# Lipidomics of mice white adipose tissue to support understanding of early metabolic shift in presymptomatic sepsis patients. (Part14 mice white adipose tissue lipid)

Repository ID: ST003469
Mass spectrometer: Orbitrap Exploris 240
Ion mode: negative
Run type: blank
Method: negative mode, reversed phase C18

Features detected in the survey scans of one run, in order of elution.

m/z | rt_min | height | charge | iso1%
327.034 | 0.75 | 4.5e4 | - | -
588.819 | 0.75 | 3.9e4 | - | -
361.929 | 0.75 | 2.9e4 | - | -
653.102 | 0.75 | 2.6e4 | - | -
465.247 | 0.76 | 3.1e4 | - | -
212.929 | 0.76 | 2.8e4 | - | -
203.060 | 0.76 | 2.5e4 | - | -
535.038 | 0.77 | 3.9e4 | - | -
307.897 | 0.77 | 3.1e4 | - | -
361.889 | 0.77 | 3.0e4 | - | -
800.142 | 0.77 | 2.8e4 | - | -
410.899 | 0.77 | 2.4e4 | - | -
491.121 | 0.79 | 5.2e4 | - | -
220.147 | 0.79 | 5.2e4 | - | -
431.184 | 0.79 | 5.1e4 | - | -
239.129 | 0.79 | 4.0e4 | - | -
413.053 | 0.79 | 3.7e4 | - | -
458.861 | 0.79 | 3.1e4 | - | -
563.992 | 0.79 | 2.9e4 | - | -
313.238 | 0.79 | 2.6e4 | - | -
234.158 | 0.79 | 2.4e4 | - | -
298.156 | 0.79 | 2.3e4 | - | -
513.941 | 0.80 | 5.6e4 | - | -
311.223 | 0.80 | 4.0e4 | - | -
581.044 | 0.80 | 3.9e4 | - | -
422.035 | 0.80 | 3.7e4 | - | -
810.035 | 0.80 | 2.7e4 | - | -
564.829 | 0.81 | 5.6e4 | - | -
296.882 | 0.81 | 3.9e4 | - | -
421.956 | 0.81 | 3.3e4 | - | -
746.137 | 0.81 | 2.6e4 | - | -
373.042 | 0.81 | 2.4e4 | - | -
460.875 | 0.81 | 2.4e4 | - | -
411.926 | 0.82 | 5.1e4 | - | -
508.818 | 0.82 | 3.3e4 | - | -
239.067 | 0.82 | 3.2e4 | - | -
490.993 | 0.82 | 2.7e4 | - | -
250.847 | 0.83 | 3.1e4 | - | -
324.942 | 0.83 | 2.4e4 | - | -
452.845 | 0.84 | 3.6e4 | - | -
587.978 | 0.84 | 3.3e4 | - | -
638.770 | 0.85 | 2.9e4 | - | -
774.744 | 0.85 | 2.7e4 | - | -
463.114 | 0.86 | 4.0e4 | - | -
598.008 | 0.86 | 3.5e4 | - | -
818.066 | 0.86 | 3.2e4 | - | -
220.986 | 0.86 | 3.1e4 | - | -
661.998 | 0.86 | 3.0e4 | - | -
440.829 | 0.86 | 2.8e4 | - | -
507.983 | 0.87 | 5.7e4 | - | -
435.949 | 0.87 | 5.2e4 | - | -
473.054 | 0.87 | 4.4e4 | - | -
318.937 | 0.87 | 3.3e4 | - | -
1027.253 | 0.87 | 2.9e4 | - | -
300.902 | 0.87 | 2.9e4 | - | -
622.790 | 0.87 | 2.4e4 | - | -
606.039 | 0.87 | 2.4e4 | - | -
493.111 | 0.87 | 2.3e4 | - | -
479.030 | 0.87 | 2.3e4 | - | -
353.200 | 0.88 | 4.5e4 | - | -
473.852 | 0.88 | 3.4e4 | - | -
277.184 | 0.88 | 3.4e4 | - | -
501.859 | 0.88 | 3.0e4 | - | -
622.856 | 0.88 | 2.8e4 | - | -
573.790 | 0.88 | 2.6e4 | - | -
762.773 | 0.88 | 2.5e4 | - | -
440.813 | 0.88 | 2.4e4 | - | -
965.196 | 0.90 | 3.5e4 | - | -
222.028 | 0.90 | 2.9e4 | - | -
384.874 | 0.90 | 2.4e4 | - | -
508.122 | 0.90 | 2.3e4 | - | -
211.831 | 0.91 | 2.6e4 | - | -
505.996 | 0.92 | 4.9e4 | - | -
1026.253 | 0.92 | 3.4e4 | - | -
216.781 | 0.93 | 3.2e4 | - | -
394.891 | 0.93 | 2.3e4 | - | -
298.156 | 0.94 | 2.4e4 | - | -
520.832 | 0.95 | 4.6e4 | - | -
587.959 | 0.95 | 3.5e4 | - | -
285.207 | 0.95 | 2.8e4 | - | -
690.777 | 0.95 | 2.3e4 | - | -
734.020 | 0.96 | 3.2e4 | - | -
657.158 | 0.96 | 2.7e4 | - | -
487.071 | 0.97 | 4.5e4 | - | -
212.947 | 0.97 | 3.1e4 | - | -
307.856 | 0.97 | 2.9e4 | - | -
410.812 | 0.97 | 2.9e4 | - | -
581.141 | 0.97 | 2.4e4 | - | -
305.917 | 0.98 | 5.9e4 | - | -
535.057 | 0.98 | 3.4e4 | - | -
310.905 | 0.98 | 3.1e4 | - | -
637.761 | 0.98 | 2.9e4 | - | -
272.959 | 1.01 | 2.9e4 | - | -
810.034 | 1.01 | 2.9e4 | - | -
616.839 | 1.02 | 3.5e4 | - | -
326.755 | 1.03 | 4.1e4 | - | -
726.124 | 1.04 | 2.9e4 | - | -
548.852 | 1.04 | 2.7e4 | - | -
700.804 | 1.05 | 5.9e4 | - | -
279.857 | 1.05 | 4.7e4 | - | -
257.955 | 1.05 | 4.2e4 | - | -
280.941 | 1.05 | 3.8e4 | - | -
204.980 | 1.05 | 3.0e4 | - | -
210.943 | 1.05 | 2.3e4 | - | -
571.053 | 1.06 | 5.5e4 | - | -
600.007 | 1.06 | 5.1e4 | - | -
576.802 | 1.06 | 4.9e4 | - | -
530.024 | 1.06 | 4.7e4 | - | -
509.966 | 1.06 | 4.7e4 | - | -
328.881 | 1.06 | 4.6e4 | - | -
716.778 | 1.06 | 4.5e4 | - | -
497.910 | 1.06 | 4.5e4 | - | -
732.177 | 1.06 | 4.0e4 | - | -
492.831 | 1.06 | 3.1e4 | - | -
458.861 | 1.06 | 2.9e4 | - | -
513.169 | 1.06 | 2.9e4 | - | -
534.968 | 1.07 | 5.2e4 | - | -
589.978 | 1.07 | 5.0e4 | - | -
549.935 | 1.07 | 4.8e4 | - | -
509.936 | 1.07 | 4.8e4 | - | -
324.882 | 1.07 | 4.2e4 | - | -
227.494 | 1.07 | 3.8e4 | - | -
499.907 | 1.07 | 3.5e4 | - | -
233.915 | 1.07 | 3.2e4 | - | -
736.016 | 1.07 | 3.0e4 | - | -
820.064 | 1.07 | 3.0e4 | - | -
373.045 | 1.07 | 3.0e4 | - | -
328.753 | 1.07 | 2.9e4 | - | -
276.896 | 1.07 | 2.8e4 | - | -
873.160 | 1.07 | 2.7e4 | - | -
227.932 | 1.07 | 2.5e4 | - | -
547.939 | 1.08 | 4.5e4 | - | -
514.164 | 1.08 | 3.7e4 | - | -
648.790 | 1.08 | 3.6e4 | - | -
318.852 | 1.08 | 3.4e4 | - | -
549.010 | 1.08 | 3.1e4 | - | -
394.891 | 1.08 | 2.4e4 | - | -
590.043 | 1.09 | 4.2e4 | - | -
644.788 | 1.09 | 3.2e4 | - | -
579.083 | 1.09 | 3.0e4 | - | -
505.137 | 1.09 | 2.8e4 | - | -
638.772 | 1.09 | 2.8e4 | - | -
625.803 | 1.09 | 2.7e4 | - | -
271.228 | 1.09 | 2.6e4 | - | -
281.854 | 1.09 | 2.3e4 | - | -
580.015 | 1.11 | 4.1e4 | - | -
561.090 | 1.11 | 3.7e4 | - | -
204.957 | 1.11 | 3.6e4 | - | -
722.794 | 1.11 | 2.9e4 | - | -
810.037 | 1.11 | 2.9e4 | - | -
800.142 | 1.11 | 2.6e4 | - | -
560.820 | 1.12 | 3.6e4 | - | -
680.757 | 1.12 | 3.4e4 | - | -
440.829 | 1.12 | 2.8e4 | - | -
590.834 | 1.12 | 2.6e4 | - | -
212.786 | 1.12 | 2.4e4 | - | -
233.930 | 1.12 | 2.4e4 | - | -
225.002 | 1.12 | 2.3e4 | - | -
207.919 | 1.12 | 2.3e4 | - | -
437.814 | 1.13 | 3.1e4 | - | -
749.743 | 1.13 | 2.7e4 | - | -
424.843 | 1.14 | 2.7e4 | - | -
213.872 | 1.14 | 2.5e4 | - | -
1025.253 | 1.15 | 3.3e4 | - | -
223.899 | 1.16 | 2.7e4 | - | -
250.145 | 1.17 | 5.9e4 | - | -
551.051 | 1.17 | 4.0e4 | - | -
768.791 | 1.18 | 3.5e4 | - | -
1026.162 | 1.18 | 2.6e4 | - | -
212.911 | 1.19 | 3.0e4 | - | -
281.950 | 1.19 | 2.4e4 | - | -
486.882 | 1.21 | 5.4e4 | - | -
580.015 | 1.21 | 4.5e4 | - | -
590.044 | 1.21 | 3.9e4 | - | -
284.950 | 1.22 | 3.5e4 | - | -
495.109 | 1.22 | 2.4e4 | - | -
371.901 | 1.23 | 3.1e4 | - | -
789.145 | 1.23 | 2.5e4 | - | -
222.842 | 1.24 | 4.7e4 | - | -
359.870 | 1.24 | 3.3e4 | - | -
653.082 | 1.24 | 2.9e4 | - | -
258.952 | 1.25 | 3.7e4 | - | -
208.936 | 1.25 | 2.4e4 | - | -
706.758 | 1.28 | 3.7e4 | - | -
246.853 | 1.29 | 3.9e4 | - | -
214.783 | 1.29 | 3.0e4 | - | -
408.862 | 1.29 | 2.6e4 | - | -
820.064 | 1.29 | 2.4e4 | - | -
343.910 | 1.29 | 2.3e4 | - | -
634.762 | 1.29 | 2.3e4 | - | -
503.862 | 1.30 | 2.4e4 | - | -
299.259 | 1.30 | 2.4e4 | - | -
498.847 | 1.30 | 2.3e4 | - | -
680.756 | 1.32 | 2.5e4 | - | -
300.902 | 1.32 | 2.5e4 | - | -
324.942 | 1.32 | 2.4e4 | - | -
445.084 | 1.33 | 2.7e4 | - | -
210.943 | 1.33 | 2.3e4 | - | -
523.988 | 1.34 | 4.3e4 | - | -
247.840 | 1.34 | 3.6e4 | - | -
650.790 | 1.34 | 3.0e4 | - | -
1027.252 | 1.34 | 2.9e4 | - | -
456.132 | 1.34 | 2.4e4 | - | -
330.877 | 1.35 | 2.7e4 | - | -
532.020 | 1.36 | 3.1e4 | - | -
496.103 | 1.36 | 3.0e4 | - | -
258.916 | 1.37 | 2.7e4 | - | -
591.985 | 1.38 | 5.2e4 | - | -
954.233 | 1.38 | 3.5e4 | - | -
326.904 | 1.38 | 3.5e4 | - | -
262.857 | 1.38 | 2.5e4 | - | -
447.064 | 1.39 | 4.2e4 | - | -
592.838 | 1.39 | 4.1e4 | - | -
771.333 | 1.39 | 4.0e4 | - | -
573.926 | 1.39 | 3.9e4 | - | -
718.312 | 1.39 | 3.4e4 | - | -
242.852 | 1.40 | 5.0e4 | - | -
513.368 | 1.40 | 4.7e4 | - | -
663.996 | 1.40 | 4.7e4 | - | -
716.777 | 1.40 | 4.1e4 | - | -
563.362 | 1.40 | 4.0e4 | - | -
588.819 | 1.40 | 4.0e4 | - | -
460.875 | 1.40 | 4.0e4 | - | -
202.073 | 1.40 | 3.0e4 | - | -
583.985 | 1.41 | 5.5e4 | - | -
619.016 | 1.41 | 5.3e4 | - | -
608.987 | 1.41 | 5.3e4 | - | -
211.949 | 1.41 | 4.2e4 | - | -
645.072 | 1.41 | 4.2e4 | - | -
225.025 | 1.41 | 4.1e4 | - | -
595.015 | 1.41 | 3.8e4 | - | -
604.042 | 1.41 | 3.5e4 | - | -
732.177 | 1.41 | 3.1e4 | - | -
379.936 | 1.41 | 2.9e4 | - | -
212.882 | 1.41 | 2.5e4 | - | -
625.804 | 1.41 | 2.5e4 | - | -
666.059 | 1.41 | 2.4e4 | - | -
440.908 | 1.41 | 2.4e4 | - | -
647.990 | 1.42 | 4.7e4 | - | -
656.023 | 1.42 | 4.2e4 | - | -
312.856 | 1.42 | 3.4e4 | - | -
674.026 | 1.42 | 3.1e4 | - | -
275.906 | 1.42 | 2.9e4 | - | -
324.757 | 1.42 | 2.7e4 | - | -
281.950 | 1.42 | 2.7e4 | - | -
493.111 | 1.42 | 2.5e4 | - | -
680.414 | 1.45 | 3.2e4 | - | -
466.161 | 1.45 | 2.6e4 | - | -
654.033 | 1.46 | 4.3e4 | - | -
513.959 | 1.46 | 2.8e4 | - | -
820.064 | 1.46 | 2.5e4 | - | -
484.331 | 1.47 | 3.5e4 | - | -
683.173 | 1.47 | 2.9e4 | - | -
293.179 | 1.47 | 2.9e4 | - | -
297.003 | 1.47 | 2.6e4 | - | -
653.102 | 1.47 | 2.4e4 | - | -
426.103 | 1.48 | 2.5e4 | - | -
583.956 | 1.50 | 2.8e4 | - | -
612.769 | 1.50 | 2.8e4 | - | -
437.814 | 1.51 | 3.1e4 | - | -
445.084 | 1.53 | 2.9e4 | - | -
551.799 | 1.54 | 4.5e4 | - | -
222.028 | 1.54 | 2.7e4 | - | -
657.158 | 1.54 | 2.7e4 | - | -
331.979 | 1.54 | 2.6e4 | - | -
1027.252 | 1.55 | 3.7e4 | - | -
410.898 | 1.55 | 3.0e4 | - | -
671.267 | 1.55 | 2.8e4 | - | -
664.062 | 1.55 | 2.4e4 | - | -
458.000 | 1.55 | 2.3e4 | - | -
638.771 | 1.55 | 2.3e4 | - | -
216.781 | 1.56 | 2.7e4 | - | -
265.887 | 1.56 | 2.6e4 | - | -
710.050 | 1.57 | 3.8e4 | - | -
1026.255 | 1.57 | 3.1e4 | - | -
616.839 | 1.58 | 3.1e4 | - | -
800.142 | 1.58 | 2.9e4 | - | -
410.812 | 1.59 | 2.9e4 | - | -
680.756 | 1.59 | 2.6e4 | - | -
346.881 | 1.60 | 2.4e4 | - | -
313.856 | 1.60 | 2.3e4 | - | -
313.054 | 1.62 | 5.6e4 | - | -
703.018 | 1.62 | 3.0e4 | - | -
458.861 | 1.62 | 2.9e4 | - | -
681.096 | 1.63 | 5.2e4 | 1 | 57
276.896 | 1.63 | 2.8e4 | - | -
683.172 | 1.63 | 2.5e4 | - | -
700.020 | 1.65 | 5.3e4 | - | -
702.019 | 1.65 | 4.1e4 | - | -
299.905 | 1.65 | 2.5e4 | - | -
201.822 | 1.66 | 2.9e4 | - | -
238.858 | 1.67 | 2.4e4 | - | -
453.859 | 1.67 | 2.4e4 | - | -
271.228 | 1.68 | 3.4e4 | - | -
506.132 | 1.68 | 2.4e4 | - | -
732.177 | 1.69 | 2.9e4 | - | -
361.889 | 1.69 | 2.9e4 | - | -
592.837 | 1.69 | 2.6e4 | - | -
212.929 | 1.70 | 2.7e4 | - | -
511.962 | 1.70 | 2.6e4 | - | -
566.774 | 1.71 | 2.7e4 | - | -
213.873 | 1.72 | 3.3e4 | - | -
293.885 | 1.72 | 2.6e4 | - | -
722.796 | 1.73 | 3.2e4 | - | -
308.936 | 1.76 | 3.2e4 | - | -
405.863 | 1.78 | 2.7e4 | - | -
498.847 | 1.78 | 2.3e4 | - | -
491.998 | 1.79 | 4.4e4 | - | -
650.791 | 1.79 | 3.4e4 | - | -
508.122 | 1.79 | 2.8e4 | - | -
275.879 | 1.79 | 2.7e4 | - | -
481.970 | 1.79 | 2.7e4 | - | -
210.943 | 1.79 | 2.5e4 | - | -
225.002 | 1.79 | 2.5e4 | - | -
342.051 | 1.81 | 4.7e4 | - | -
394.832 | 1.81 | 2.7e4 | - | -
319.889 | 1.82 | 3.3e4 | - | -
389.891 | 1.82 | 2.9e4 | - | -
258.916 | 1.82 | 2.6e4 | - | -
277.821 | 1.82 | 2.3e4 | - | -
541.839 | 1.82 | 2.3e4 | - | -
463.114 | 1.83 | 2.8e4 | - | -
278.828 | 1.83 | 2.5e4 | - | -
801.139 | 1.85 | 2.6e4 | - | -
326.904 | 1.86 | 2.9e4 | - | -
284.950 | 1.86 | 2.8e4 | - | -
532.020 | 1.86 | 2.4e4 | - | -
644.790 | 1.86 | 2.3e4 | - | -
966.198 | 1.87 | 2.5e4 | - | -
755.761 | 1.88 | 2.9e4 | - | -
440.829 | 1.88 | 2.4e4 | - | -
495.109 | 1.88 | 2.3e4 | - | -
293.884 | 1.89 | 2.7e4 | - | -
324.757 | 1.90 | 2.5e4 | - | -
220.986 | 1.92 | 2.7e4 | - | -
606.039 | 1.92 | 2.6e4 | - | -
227.796 | 1.94 | 3.0e4 | - | -
309.174 | 1.96 | 2.9e4 | - | -
323.884 | 1.96 | 2.5e4 | - | -
224.803 | 1.97 | 2.9e4 | - | -
384.875 | 1.97 | 2.8e4 | - | -
272.959 | 1.97 | 2.5e4 | - | -
668.033 | 1.98 | 5.1e4 | - | -
295.043 | 1.98 | 4.6e4 | - | -
635.759 | 1.98 | 3.7e4 | - | -
204.957 | 1.98 | 3.4e4 | - | -
221.850 | 1.98 | 2.5e4 | - | -
299.905 | 1.99 | 3.2e4 | - | -
695.109 | 1.99 | 2.6e4 | - | -
342.887 | 1.99 | 2.3e4 | - | -
450.844 | 2.00 | 5.6e4 | - | -
720.011 | 2.00 | 5.5e4 | 1 | 59
683.006 | 2.00 | 4.2e4 | - | -
658.004 | 2.00 | 4.2e4 | - | -
719.091 | 2.00 | 3.9e4 | - | -
684.007 | 2.00 | 3.7e4 | - | -
655.976 | 2.00 | 3.7e4 | - | -
498.848 | 2.00 | 3.3e4 | - | -
637.051 | 2.00 | 3.0e4 | - | -
522.847 | 2.00 | 2.6e4 | - | -
685.003 | 2.01 | 4.6e4 | - | -
738.015 | 2.01 | 3.5e4 | - | -
212.882 | 2.01 | 3.2e4 | - | -
581.140 | 2.01 | 2.7e4 | - | -
212.911 | 2.01 | 2.6e4 | - | -
229.881 | 2.01 | 2.4e4 | - | -
379.936 | 2.04 | 2.6e4 | - | -
737.016 | 2.04 | 2.6e4 | - | -
225.002 | 2.05 | 2.8e4 | - | -
203.978 | 2.09 | 4.8e4 | - | -
452.844 | 2.11 | 3.0e4 | - | -
276.896 | 2.11 | 2.6e4 | - | -
644.850 | 2.11 | 2.5e4 | - | -
806.196 | 2.12 | 3.4e4 | - | -
410.898 | 2.12 | 2.9e4 | - | -
336.931 | 2.12 | 2.8e4 | - | -
603.810 | 2.13 | 2.9e4 | - | -
463.114 | 2.14 | 3.3e4 | - | -
464.163 | 2.14 | 3.3e4 | - | -
458.129 | 2.14 | 3.2e4 | - | -
634.761 | 2.14 | 3.0e4 | - | -
327.921 | 2.14 | 2.8e4 | - | -
466.161 | 2.15 | 2.9e4 | - | -
495.109 | 2.17 | 2.9e4 | - | -
735.020 | 2.17 | 2.4e4 | - | -
326.904 | 2.17 | 2.3e4 | - | -
437.814 | 2.18 | 3.1e4 | - | -
371.901 | 2.21 | 3.3e4 | - | -
820.064 | 2.21 | 2.5e4 | - | -
638.770 | 2.22 | 2.8e4 | - | -
241.882 | 2.22 | 2.8e4 | - | -
684.826 | 2.22 | 2.4e4 | - | -
625.803 | 2.23 | 2.8e4 | - | -
277.821 | 2.24 | 2.6e4 | - | -
320.849 | 2.25 | 2.4e4 | - | -
648.790 | 2.27 | 3.2e4 | - | -
312.856 | 2.28 | 3.2e4 | - | -
566.774 | 2.28 | 3.0e4 | - | -
1027.252 | 2.28 | 2.9e4 | - | -
589.833 | 2.29 | 2.6e4 | - | -
